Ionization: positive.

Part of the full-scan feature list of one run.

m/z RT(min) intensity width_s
443.314 15.74 1.8e1 5
512.507 15.75 6.1e1 5
494.454 15.75 4.3e1 6
535.488 15.75 3.4e1 8
146.977 15.75 3.2e1 11
613.515 15.75 2.1e1 9
662.648 15.75 6.8e1 5
157.076 15.75 6.3e1 4
546.494 15.75 5.9e1 6
513.504 15.75 3.5e1 4
730.701 15.75 2.1e1 4
567.558 15.76 5.5e1 4
614.547 15.76 5.5e1 7
628.567 15.76 5.0e1 3
651.626 15.76 4.2e1 8
692.690 15.76 4.0e1 7
639.642 15.76 3.0e1 5
573.401 15.76 2.4e1 6
393.293 15.76 1.6e1 7
636.619 15.77 7.5e1 7
574.523 15.77 7.3e1 7
581.563 15.77 6.3e1 4
579.549 15.77 5.8e1 13
605.563 15.77 5.7e1 15
496.478 15.77 5.1e1 5
537.506 15.77 4.9e1 18
688.651 15.77 4.2e1 7
521.483 15.77 2.6e1 5
486.483 15.77 2.1e1 3
708.733 15.77 2.0e1 7
728.699 15.77 2.0e1 4
699.624 15.77 1.8e1 4
650.636 15.78 7.1e1 12
144.979 15.78 6.7e1 19
623.616 15.78 4.6e1 8
702.667 15.78 3.5e1 11
504.437 15.78 2.6e1 4
610.597 15.79 7.7e1 5
522.489 15.79 6.6e1 14
674.640 15.79 4.9e1 7
647.613 15.79 4.5e1 3
589.531 15.79 4.4e1 12
666.669 15.79 3.9e1 5
143.064 15.79 3.0e1 5
709.700 15.79 2.1e1 6
705.700 15.79 1.9e1 5
472.467 15.79 1.7e1 5
565.531 15.80 6.3e1 6
619.573 15.80 5.5e1 6
658.604 15.80 5.4e1 5
603.544 15.80 4.8e1 6
535.495 15.80 3.8e1 6
518.470 15.80 3.3e1 5
544.470 15.80 3.1e1 5
547.499 15.80 2.7e1 9
243.874 15.80 2.3e1 5
648.625 15.80 7.7e1 35
510.489 15.80 7.5e1 28
652.651 15.80 4.8e1 7
666.640 15.80 4.4e1 3
529.361 15.80 3.8e1 5
587.513 15.80 3.0e1 7
530.457 15.80 2.5e1 8
396.212 15.80 2.3e1 4
683.617 15.80 2.0e1 8
509.491 15.80 2.0e1 5
520.471 15.81 5.6e1 20
549.499 15.81 3.9e1 4
506.454 15.81 3.8e1 3
561.502 15.81 3.8e1 7
571.454 15.81 1.5e1 4
551.523 15.82 5.8e1 9
532.463 15.82 4.4e1 4
659.609 15.82 4.0e1 7
700.659 15.82 3.2e1 3
513.510 15.82 2.4e1 6
575.522 15.83 4.9e1 9
678.677 15.83 4.3e1 3
617.583 15.83 3.7e1 8
103.955 15.83 2.2e1 6
665.644 15.84 4.3e1 5
684.622 15.84 3.2e1 6
553.539 15.85 5.4e1 6
498.492 15.85 5.3e1 8
678.668 15.85 5.2e1 5
525.515 15.85 4.3e1 9
492.436 15.85 3.2e1 7
339.344 15.85 2.1e1 6
141.953 15.85 2.0e1 5
115.963 15.85 1.7e1 4
483.460 15.85 1.6e1 3
582.576 15.86 8.0e1 9
632.600 15.86 7.6e1 3
614.542 15.86 5.9e1 12
581.571 15.86 5.7e1 9
690.662 15.86 4.4e1 6
383.275 15.86 2.2e1 3
454.426 15.86 1.9e1 9
689.649 15.86 2.7e1 6
158.960 15.86 2.7e1 5
